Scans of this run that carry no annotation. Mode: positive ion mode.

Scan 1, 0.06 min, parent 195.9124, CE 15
productMz = [100.853,111.910,118.971,122.069,133.909,136.934,138.064,138.968,158.206,180.080,182.099,191.215]
ab = [49,54,43,95,44,51,77,100,51,62,54,67]

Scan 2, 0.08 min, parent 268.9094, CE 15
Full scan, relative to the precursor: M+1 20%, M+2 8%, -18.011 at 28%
productMz = [149.907,150.916,164.940,175.943,180.923,182.938,187.019,192.871,198.927,201.131,202.851,210.884,233.957,246.310]
ab = [23,16,22,23,24,19,23,23,22,22,20,100,17,44]

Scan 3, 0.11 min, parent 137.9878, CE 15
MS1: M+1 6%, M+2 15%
productMz = [102.364,102.660,105.492,110.349,120.445,128.075,132.244,136.362]
ab = [100,97,38,31,43,24,59,97]

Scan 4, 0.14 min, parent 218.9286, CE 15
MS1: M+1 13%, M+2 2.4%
productMz = [115.055,118.919,133.911,136.930,138.966,140.965,143.074,148.941,149.926,151.920,157.079,164.918,176.153,207.033]
ab = [43,100,88,52,86,55,52,69,48,43,76,45,64,60]

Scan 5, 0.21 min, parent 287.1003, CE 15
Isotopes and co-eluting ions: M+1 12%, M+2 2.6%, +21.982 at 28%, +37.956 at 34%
productMz = [128.869,140.067,144.102,149.909,209.870,209.874,210.872,210.880,211.880,212.866,212.872,227.882,247.881,250.898]
ab = [22,10,20,9,44,100,16,15,8,9,10,22,9,16]

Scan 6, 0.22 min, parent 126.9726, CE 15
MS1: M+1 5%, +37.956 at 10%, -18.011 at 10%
productMz = [107.269]
ab = [100]

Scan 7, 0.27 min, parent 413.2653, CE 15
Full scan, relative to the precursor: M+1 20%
productMz = [178.188,220.879,252.874,266.819,278.835,281.820,286.864,298.794,299.799,311.840,320.899,327.969,349.278,413.259]
ab = [49,42,42,71,49,51,44,44,39,61,76,66,64,100]

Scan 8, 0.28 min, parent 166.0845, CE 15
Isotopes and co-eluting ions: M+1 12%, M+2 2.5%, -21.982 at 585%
productMz = [137.764]
ab = [100]

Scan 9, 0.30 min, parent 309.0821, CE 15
productMz = [185.864,192.870,207.883,209.873,210.876,210.883,211.871,227.885,228.896,233.120,250.898,251.900,253.907,268.912]
ab = [5,4,5,100,11,7,5,28,6,5,12,6,4,6]

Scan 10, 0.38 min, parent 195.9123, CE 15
productMz = [104.991,109.879,118.924,121.038,135.948,136.928,138.948,138.961,158.874,167.915,172.132]
ab = [72,64,72,59,100,81,69,53,47,75,53]

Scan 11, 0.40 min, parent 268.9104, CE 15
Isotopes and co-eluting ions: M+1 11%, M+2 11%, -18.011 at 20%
productMz = [108.979,110.977,130.909,132.904,136.113,154.894,168.924,182.931,204.213,241.105]
ab = [61,34,100,93,43,45,70,43,39,34]

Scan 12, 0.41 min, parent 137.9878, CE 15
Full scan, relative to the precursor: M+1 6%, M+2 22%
productMz = [105.113]
ab = [100]

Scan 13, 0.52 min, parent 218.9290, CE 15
productMz = [102.925,122.911,132.908,136.928,136.935,143.083,156.818,163.033,168.929,172.824,187.115,189.063,201.127,203.763]
ab = [46,71,68,20,100,57,34,27,28,78,62,52,27,28]

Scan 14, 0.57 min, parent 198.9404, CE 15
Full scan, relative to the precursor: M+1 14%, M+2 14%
productMz = [108.962,124.044,126.972,130.957,140.916,142.953,154.963,168.144,172.943,181.020,182.959,189.915,193.165,195.036]
ab = [51,39,29,47,100,36,31,29,28,37,40,24,24,56]

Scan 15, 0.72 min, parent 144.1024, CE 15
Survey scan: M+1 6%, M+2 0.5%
productMz = [102.055,144.102]
ab = [2,100]

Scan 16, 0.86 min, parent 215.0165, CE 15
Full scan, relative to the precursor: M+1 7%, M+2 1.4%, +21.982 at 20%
productMz = [102.865,114.069,114.092,131.931,133.824,133.947,158.089,169.157,170.851,175.143,204.759,209.869,210.259,212.816]
ab = [61,52,61,78,63,74,56,56,56,100,54,52,93,67]

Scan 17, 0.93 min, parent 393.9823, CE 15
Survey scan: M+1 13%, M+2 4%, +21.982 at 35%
productMz = [101.976,113.941,114.947,115.954,116.926,129.971,131.953,139.957,145.965,155.947,155.952,173.961,198.027,201.957]
ab = [65,36,41,24,25,31,23,28,22,28,37,62,26,100]

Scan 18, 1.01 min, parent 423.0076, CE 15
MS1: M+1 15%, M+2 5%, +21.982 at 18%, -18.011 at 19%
productMz = [124.992,136.039,136.931,139.005,140.983,150.973,152.951,158.997,168.979,168.983,178.000,179.045,186.992,328.965]
ab = [100,7,10,6,7,10,9,8,12,12,12,7,9,7]

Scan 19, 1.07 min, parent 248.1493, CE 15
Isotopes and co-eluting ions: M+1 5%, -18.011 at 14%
productMz = [119.037,119.050,122.977,130.053,132.905,136.055,136.061,136.067,140.019,147.030,165.912,167.882,183.094,186.021]
ab = [61,62,59,78,50,65,100,42,91,44,46,84,50,59]

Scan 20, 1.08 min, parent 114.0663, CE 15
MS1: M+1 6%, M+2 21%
productMz = [114.067]
ab = [100]

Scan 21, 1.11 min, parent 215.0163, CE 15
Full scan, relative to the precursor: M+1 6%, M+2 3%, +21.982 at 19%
productMz = [112.993,118.923,121.064,121.880,122.069,123.004,123.068,130.989,138.089,138.093,165.969,185.241,198.152,200.243]
ab = [28,100,35,69,69,69,59,42,97,98,42,36,27,41]

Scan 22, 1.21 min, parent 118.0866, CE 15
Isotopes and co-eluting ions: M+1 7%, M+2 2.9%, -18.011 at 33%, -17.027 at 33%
productMz = [118.088]
ab = [100]

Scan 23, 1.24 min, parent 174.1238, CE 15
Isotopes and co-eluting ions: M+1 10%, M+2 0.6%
productMz = [105.872,107.095,109.917,111.057,115.056,132.082,135.014,135.891,139.947,151.194,153.853,162.838,172.127,174.125]
ab = [100,57,64,48,36,34,38,97,43,41,55,52,36,72]

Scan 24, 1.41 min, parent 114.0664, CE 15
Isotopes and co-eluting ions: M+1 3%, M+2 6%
productMz = [114.065]
ab = [100]

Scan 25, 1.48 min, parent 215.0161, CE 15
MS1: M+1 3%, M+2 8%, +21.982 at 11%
productMz = [111.894,118.921,121.028,125.071,132.030,136.930,148.928,149.821,154.931,155.952,172.913,176.928,201.050]
ab = [24,97,35,20,24,100,38,31,68,20,32,45,20]

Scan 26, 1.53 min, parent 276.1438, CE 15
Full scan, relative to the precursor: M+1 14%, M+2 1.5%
productMz = [103.039,110.066,131.058,132.904,145.872,160.995,171.033,172.863,195.072,196.073,198.050,201.042,201.049,230.134]
ab = [68,49,54,92,61,57,59,57,87,80,49,100,86,73]

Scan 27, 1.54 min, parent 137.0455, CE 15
productMz = [122.020,122.057]
ab = [79,100]

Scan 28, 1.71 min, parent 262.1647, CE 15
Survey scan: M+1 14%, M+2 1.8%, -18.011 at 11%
productMz = [100.089,129.969,133.913,144.103,145.104,146.054,162.114,177.956,179.054,189.116,197.179,219.152,245.842,262.168]
ab = [29,17,24,51,21,20,20,19,28,18,25,19,24,100]

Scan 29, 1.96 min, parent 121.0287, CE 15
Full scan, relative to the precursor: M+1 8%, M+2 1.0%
productMz = [116.005,121.028,121.032]
ab = [25,100,27]

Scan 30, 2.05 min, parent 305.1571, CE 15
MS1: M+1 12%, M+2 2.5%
productMz = [305.157]
ab = [100]

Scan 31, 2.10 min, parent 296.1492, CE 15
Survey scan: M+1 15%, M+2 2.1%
productMz = [103.040,120.080,120.086,150.078,156.974,181.974,186.035,186.091,195.091,196.078,197.061,216.958,232.824,248.203]
ab = [82,30,45,100,40,35,31,52,32,51,31,33,31,31]

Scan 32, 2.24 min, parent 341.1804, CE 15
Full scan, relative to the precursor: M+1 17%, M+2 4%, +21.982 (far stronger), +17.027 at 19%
productMz = [107.085,112.086,137.059,138.062,145.090,145.102,149.094,165.055,170.994,171.036,182.040,236.071,285.152,301.052]
ab = [8,14,100,13,7,13,9,16,9,11,7,8,9,16]

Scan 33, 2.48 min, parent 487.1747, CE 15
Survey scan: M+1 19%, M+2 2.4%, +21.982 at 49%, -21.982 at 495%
productMz = [145.063,237.073,239.123,246.036,265.114,293.173,313.204,352.380,380.920,401.902,429.171,431.181,445.178,487.176]
ab = [6,6,4,10,6,5,5,5,5,6,69,5,5,100]

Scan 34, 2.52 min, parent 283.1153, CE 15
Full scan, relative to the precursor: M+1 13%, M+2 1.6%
productMz = [123.043,130.074,133.063,134.844,149.061,160.079,197.998,221.097,223.169,234.230,244.793,250.308,279.111,283.115]
ab = [13,7,5,6,8,6,11,7,6,8,6,5,7,100]

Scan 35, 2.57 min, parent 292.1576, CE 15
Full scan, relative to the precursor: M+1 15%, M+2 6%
productMz = [103.055,110.069,115.054,130.085,131.048,143.085,144.042,149.057,172.119,181.046,195.033,197.085,201.090,276.158]
ab = [100,29,23,26,28,38,25,43,23,32,24,24,25,23]

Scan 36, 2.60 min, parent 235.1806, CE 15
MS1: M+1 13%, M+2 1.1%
productMz = [129.090,132.905,133.063,143.820,149.907,151.923,168.069,177.114,184.006,195.015,199.048,212.989,224.195,235.177]
ab = [89,90,74,52,77,73,52,100,51,70,60,58,65,98]

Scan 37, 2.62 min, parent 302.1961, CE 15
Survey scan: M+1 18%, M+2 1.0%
productMz = [100.991,134.094,144.101,149.068,172.994,180.040,187.962,193.054,200.090,229.088,241.078,243.207,300.121,302.198]
ab = [23,26,70,33,20,22,26,25,28,26,30,21,22,100]

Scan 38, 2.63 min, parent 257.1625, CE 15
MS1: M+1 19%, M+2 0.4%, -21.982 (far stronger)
productMz = [106.067,107.051,107.070,110.976,118.918,131.051,136.075,137.922,146.059,153.027,170.051,198.934,212.117,240.084]
ab = [63,67,57,57,100,53,93,49,63,51,77,47,49,73]

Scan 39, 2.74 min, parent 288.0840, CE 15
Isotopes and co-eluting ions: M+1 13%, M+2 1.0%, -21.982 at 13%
productMz = [106.958,115.054,115.058,131.081,150.097,164.049,179.835,180.171,183.029,190.053,216.951,227.162,247.051,288.086]
ab = [52,79,60,56,62,46,49,63,53,71,51,100,57,96]

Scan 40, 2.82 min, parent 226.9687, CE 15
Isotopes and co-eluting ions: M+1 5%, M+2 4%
productMz = [114.043,119.988,127.054,128.061,129.072,131.088,146.099,147.032,147.983,148.034,157.064,163.009,180.019,213.055]
ab = [9,10,7,55,9,7,10,11,100,8,8,8,10,7]

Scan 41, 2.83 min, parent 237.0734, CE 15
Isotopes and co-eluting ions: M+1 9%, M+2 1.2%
productMz = [102.938,108.960,121.075,130.065,132.908,142.077,148.088,149.059,150.038,152.198,167.959,178.130,184.852,196.947]
ab = [70,57,61,77,59,80,98,84,66,61,66,77,70,100]

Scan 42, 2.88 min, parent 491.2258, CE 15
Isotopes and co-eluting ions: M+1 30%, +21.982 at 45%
productMz = [163.009,211.118,243.033,265.041,295.167,316.151,321.900,323.195,323.200,325.175,341.884,349.179,395.799,436.731]
ab = [71,45,47,100,50,44,56,46,80,49,53,47,67,50]

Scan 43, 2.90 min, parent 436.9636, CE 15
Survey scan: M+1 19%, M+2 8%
productMz = [127.054,128.873,131.961,151.073,161.045,165.022,176.989,232.986,243.086,254.119,265.146,274.059,323.088,346.158]
ab = [62,60,67,100,62,52,58,94,65,58,60,56,56,77]

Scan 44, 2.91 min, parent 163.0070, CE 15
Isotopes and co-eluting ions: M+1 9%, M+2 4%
productMz = [104.031,105.031,105.069,115.054,117.073,119.050,123.043,131.086]
ab = [100,86,62,52,38,45,48,38]

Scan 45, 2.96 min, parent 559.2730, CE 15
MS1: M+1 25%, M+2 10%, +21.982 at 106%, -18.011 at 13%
productMz = [105.073,157.100,158.011,210.042,269.193,311.203,311.208,324.930,329.207,330.218,347.223,348.226,389.062,470.512]
ab = [22,11,100,16,15,12,14,11,42,19,37,14,12,13]

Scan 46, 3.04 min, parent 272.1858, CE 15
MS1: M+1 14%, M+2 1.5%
productMz = [133.978,136.989,150.013,150.912,155.105,158.018,162.016,162.125,165.995,172.043,177.965,191.006,205.015,225.084]
ab = [47,51,58,100,51,87,64,64,70,68,45,49,45,62]

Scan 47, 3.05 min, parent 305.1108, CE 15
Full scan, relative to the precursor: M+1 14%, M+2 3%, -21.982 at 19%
productMz = [115.054,120.057,132.904,147.984,176.000,176.016,180.103,209.872,213.136,219.984,223.968,225.076,239.061,248.903]
ab = [42,34,34,40,37,33,100,48,38,40,52,43,37,42]

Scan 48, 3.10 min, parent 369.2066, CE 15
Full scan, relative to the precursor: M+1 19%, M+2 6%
productMz = [109.101,147.021,167.145,180.046,182.944,185.959,194.116,213.966,252.271,277.157,281.094,281.133,369.205,369.212]
ab = [11,13,13,12,25,19,12,12,18,73,13,13,100,56]

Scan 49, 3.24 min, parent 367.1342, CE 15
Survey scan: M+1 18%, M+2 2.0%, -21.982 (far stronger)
productMz = [150.978,162.012,163.075,166.921,171.080,191.104,233.152,241.103,289.839,290.209,291.195,316.352,367.130,367.138]
ab = [46,35,32,52,35,69,39,35,67,50,100,39,71,68]

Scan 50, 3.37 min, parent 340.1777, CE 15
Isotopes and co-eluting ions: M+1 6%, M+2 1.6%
productMz = [115.054,119.085,131.015,131.086,133.033,156.993,167.984,174.013,175.071,185.996,200.169,234.152,240.986,252.874]
ab = [100,50,73,91,52,48,59,68,61,91,75,50,77,50]

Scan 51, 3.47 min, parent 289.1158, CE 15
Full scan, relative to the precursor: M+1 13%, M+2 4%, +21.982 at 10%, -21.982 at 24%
productMz = [115.054,123.117,131.050,171.040,177.103,188.046,199.118,201.104,203.068,219.769,225.057,239.089,249.876,278.035]
ab = [92,61,56,83,81,61,64,59,100,75,56,61,52,53]

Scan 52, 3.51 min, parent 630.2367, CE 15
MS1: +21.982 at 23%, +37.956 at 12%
productMz = [161.060,181.165,215.081,278.038,278.173,279.177,279.186,308.106,373.994,410.907,455.206,484.682,573.246,578.183]
ab = [4,9,4,4,100,20,7,4,4,5,9,8,4,4]

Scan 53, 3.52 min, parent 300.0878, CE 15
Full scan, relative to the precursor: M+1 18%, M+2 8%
productMz = [139.973,148.005,160.000,160.181,162.134,172.856,176.011,180.100,189.126,202.903,232.894,240.131,258.967,261.008]
ab = [53,53,100,49,66,51,66,47,62,79,47,45,66,47]

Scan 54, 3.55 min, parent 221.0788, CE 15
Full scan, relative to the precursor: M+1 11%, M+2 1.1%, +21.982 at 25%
productMz = [104.871,105.074,110.106,117.970,120.954,138.992,147.083,148.005,149.832,151.051,165.927,177.129,206.970,208.994]
ab = [100,47,64,53,74,47,83,62,51,55,85,62,72,68]

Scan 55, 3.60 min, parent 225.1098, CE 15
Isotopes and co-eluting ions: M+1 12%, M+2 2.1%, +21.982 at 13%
productMz = [102.035,115.944,132.875,132.904,133.054,150.913,160.965,167.917,177.913,184.116,191.056,194.056,211.192,221.049]
ab = [41,42,86,63,49,56,51,42,44,47,100,64,47,58]

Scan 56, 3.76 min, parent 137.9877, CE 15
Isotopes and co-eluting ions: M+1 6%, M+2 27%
productMz = [115.054]
ab = [100]

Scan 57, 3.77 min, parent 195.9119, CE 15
productMz = [115.960,117.932,118.079,120.953,121.065,138.966,141.070,145.069,155.117]
ab = [56,35,57,48,22,36,41,100,24]

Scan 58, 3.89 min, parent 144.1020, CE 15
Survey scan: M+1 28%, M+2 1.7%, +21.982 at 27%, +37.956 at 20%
productMz = [103.055,137.974,144.102]
ab = [100,12,29]

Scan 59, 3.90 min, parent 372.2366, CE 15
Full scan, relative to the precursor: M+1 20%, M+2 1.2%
productMz = [124.919,125.906,133.101,136.077,145.098,150.925,171.010,181.101,199.995,210.847,305.858,315.057,345.060,348.086]
ab = [98,66,68,59,83,64,70,73,73,68,61,80,100,61]

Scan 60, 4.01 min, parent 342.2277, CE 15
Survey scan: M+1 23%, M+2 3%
productMz = [113.881,135.117,213.881,218.237,223.174,234.215,253.931,258.029,278.702,281.287,297.989,303.864,333.141,337.886]
ab = [69,67,78,97,100,81,73,73,67,78,78,81,71,73]

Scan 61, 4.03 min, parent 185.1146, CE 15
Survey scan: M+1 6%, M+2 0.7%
productMz = [100.956,105.874,113.041,126.972,128.064,131.070,134.148,143.085,145.022,155.074,159.049,171.083,182.024]
ab = [50,45,62,48,95,43,100,52,45,100,70,52,40]

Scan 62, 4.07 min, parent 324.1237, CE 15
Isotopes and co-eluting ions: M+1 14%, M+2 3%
productMz = [130.067,136.070,147.013,156.171,181.188,209.876,227.852,227.881,234.865,235.865,245.899,247.165,308.798,324.122]
ab = [52,45,47,31,30,100,32,55,32,32,32,28,40,75]

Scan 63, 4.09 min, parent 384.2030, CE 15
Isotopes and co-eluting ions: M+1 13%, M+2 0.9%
productMz = [123.080,124.078,131.089,212.870,223.156,241.066,253.846,257.148,265.900,293.168,296.098,305.080,366.351,384.201]
ab = [63,49,47,57,84,50,65,65,59,50,50,64,72,100]

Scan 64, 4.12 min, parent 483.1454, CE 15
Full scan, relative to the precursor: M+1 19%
productMz = [155.979,175.019,180.099,263.058,263.094,291.080,300.798,302.076,308.182,349.036,358.772,383.114,403.130,483.146]
ab = [47,52,53,48,61,52,53,82,52,48,62,53,56,100]

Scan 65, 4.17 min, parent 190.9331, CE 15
productMz = [105.071,107.049,129.067,135.025,135.047,135.057,149.954]
ab = [61,100,36,23,38,29,23]

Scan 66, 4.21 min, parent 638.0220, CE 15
productMz = [141.103,145.061,175.121,214.085,268.130,285.154,398.239,539.221,543.328,561.662,613.363,626.339,632.353,632.689]
ab = [44,68,70,100,52,50,63,41,96,46,45,53,95,46]

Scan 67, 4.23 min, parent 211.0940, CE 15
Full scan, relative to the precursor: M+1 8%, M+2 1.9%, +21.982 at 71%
productMz = [115.055,128.108,134.896,134.941,153.023,161.059,169.086,170.093,172.089,205.935]
ab = [50,72,39,100,58,69,47,67,86,42]

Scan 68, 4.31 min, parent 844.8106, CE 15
productMz = [206.094,522.565,591.749,600.920,628.429,644.899,645.880,677.026,695.683,709.575,710.956,722.058,761.847,836.697]
ab = [62,58,62,82,67,76,58,80,60,96,67,93,100,100]

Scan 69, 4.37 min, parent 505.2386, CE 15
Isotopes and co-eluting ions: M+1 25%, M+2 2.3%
productMz = [110.072,120.989,222.909,269.082,271.867,291.268,299.047,316.057,328.078,351.106,364.064,367.208,490.276,500.684]
ab = [67,48,43,43,74,48,48,100,48,61,41,48,48,44]

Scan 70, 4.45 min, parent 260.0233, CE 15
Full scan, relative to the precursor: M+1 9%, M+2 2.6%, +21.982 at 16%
productMz = [105.035,131.918,132.904,133.913,136.920,136.932,141.030,151.924,170.097,171.081,184.108,184.113,201.129,201.968]
ab = [26,14,28,37,21,100,28,16,14,21,33,26,16,19]

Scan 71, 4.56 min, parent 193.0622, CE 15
productMz = [106.945,107.051,107.083,107.088,108.049,111.048,112.970,117.069,135.044,135.079,151.077,163.042]
ab = [64,44,61,100,81,58,69,75,69,47,47,58]

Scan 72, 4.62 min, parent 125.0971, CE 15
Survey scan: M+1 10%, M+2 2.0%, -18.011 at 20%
productMz = [101.055,105.023,114.036]
ab = [100,100,64]

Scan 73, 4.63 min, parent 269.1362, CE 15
productMz = [120.047,126.879,132.081,133.065,143.118,147.042,166.931,181.089,188.043,195.091,208.993,209.135,212.128,241.834]
ab = [45,45,100,76,42,58,51,71,45,76,42,47,53,49]

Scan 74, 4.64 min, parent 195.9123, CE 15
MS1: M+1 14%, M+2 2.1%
productMz = [102.927,108.079,128.986,143.081,154.062,160.040,167.087]
ab = [45,48,100,79,85,70,55]

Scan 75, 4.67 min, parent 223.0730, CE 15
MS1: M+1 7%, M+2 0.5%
productMz = [100.934,104.061,119.084,128.856,132.904,135.909,149.907,150.857,170.150,178.124,182.876,186.070,206.027,217.267]
ab = [54,46,56,47,71,42,76,44,63,64,100,54,73,53]

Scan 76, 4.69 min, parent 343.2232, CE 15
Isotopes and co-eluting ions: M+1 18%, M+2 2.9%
productMz = [109.981,111.962,112.111,131.059,144.104,149.904,166.934,215.814,219.006,265.836,269.106,273.122,321.236,343.224]
ab = [19,19,19,18,17,17,22,20,27,25,26,25,22,100]

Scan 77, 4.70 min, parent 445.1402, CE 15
productMz = [132.081,138.018,139.957,148.003,153.059,169.011,205.109,216.862,239.998,267.307,269.055,269.111,286.962,292.078]
ab = [53,51,40,47,54,50,100,51,47,47,41,87,49,62]

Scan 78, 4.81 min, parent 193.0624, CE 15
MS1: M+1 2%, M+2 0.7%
productMz = [107.050,109.031,116.043,120.085,121.996,123.080,134.900,136.971,137.110,142.824,147.936,149.841,154.930,184.805]
ab = [89,51,95,54,60,42,89,100,51,71,42,45,47,93]

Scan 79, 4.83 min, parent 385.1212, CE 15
productMz = [106.074,137.100,137.999,162.009,172.867,189.869,191.142,198.922,203.033,247.884,264.854,277.895,339.403,378.166]
ab = [44,52,52,67,41,78,48,63,41,69,41,48,43,100]

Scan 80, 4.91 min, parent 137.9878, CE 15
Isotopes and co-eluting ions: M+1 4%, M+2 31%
productMz = [129.148]
ab = [100]

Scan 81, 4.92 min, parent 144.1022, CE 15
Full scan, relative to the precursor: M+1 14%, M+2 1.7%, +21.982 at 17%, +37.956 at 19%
productMz = [117.071,144.103]
ab = [65,100]

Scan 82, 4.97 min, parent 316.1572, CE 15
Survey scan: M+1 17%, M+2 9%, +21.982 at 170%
productMz = [105.002,119.088,123.046,132.902,135.117,155.050,187.111,192.884,209.869,210.876,213.091,216.764,230.878,277.185]
ab = [7,10,8,13,40,11,9,12,16,8,9,100,14,7]

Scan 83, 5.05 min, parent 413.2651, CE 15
productMz = [121.102,148.122,164.970,168.957,215.870,221.084,223.169,225.059,247.839,248.827,299.163,313.300,323.104,342.975]
ab = [53,53,100,62,62,53,68,70,47,52,57,45,58,67]

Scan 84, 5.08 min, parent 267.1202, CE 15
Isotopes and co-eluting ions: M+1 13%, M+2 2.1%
productMz = [129.101,150.101,156.888,161.908,163.034,176.989,184.947,193.050,196.108,207.066,214.021,224.110,247.067,267.120]
ab = [34,50,50,55,44,46,35,34,64,37,34,44,39,100]

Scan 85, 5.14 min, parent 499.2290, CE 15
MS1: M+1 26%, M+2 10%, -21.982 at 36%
productMz = [161.902,211.881,274.737,317.044,325.067,326.854,350.758,354.696,401.749,436.671,456.322,462.821,465.799,499.230]
ab = [2,2,3,3,2,2,3,2,2,3,2,3,2,100]

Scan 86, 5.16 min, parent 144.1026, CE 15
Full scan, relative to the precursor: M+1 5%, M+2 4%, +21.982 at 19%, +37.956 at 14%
productMz = [132.185,144.100,144.106]
ab = [34,100,17]

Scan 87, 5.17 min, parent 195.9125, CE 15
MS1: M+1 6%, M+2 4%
productMz = [112.899,113.964,120.950,136.047,137.076,160.839,166.077]
ab = [42,100,42,61,58,48,58]

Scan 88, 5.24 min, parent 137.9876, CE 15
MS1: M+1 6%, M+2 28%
productMz = [136.039]
ab = [100]

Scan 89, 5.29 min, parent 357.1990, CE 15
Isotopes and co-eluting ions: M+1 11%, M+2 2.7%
productMz = [107.049,146.065,158.927,171.065,189.090,189.837,215.071,239.136,246.813,292.826,296.115,296.128,347.221,357.201]
ab = [94,63,61,61,88,54,58,56,70,58,88,60,97,100]

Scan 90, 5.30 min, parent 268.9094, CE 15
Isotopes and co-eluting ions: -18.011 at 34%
productMz = [123.058,125.005,130.045,164.923,166.934,167.916,169.927,174.051,184.941,192.912,195.915,198.931,198.977,242.135]
ab = [27,22,25,19,100,30,30,20,17,27,24,24,19,18]

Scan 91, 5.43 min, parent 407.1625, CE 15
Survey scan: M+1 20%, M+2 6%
productMz = [105.991,187.039,199.152,213.090,217.036,231.133,233.025,235.018,235.164,275.029,275.146,332.222,395.831,407.165]
ab = [38,24,25,25,27,24,100,26,24,24,37,38,40,27]

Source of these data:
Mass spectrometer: Waters SYNAPT G2-S
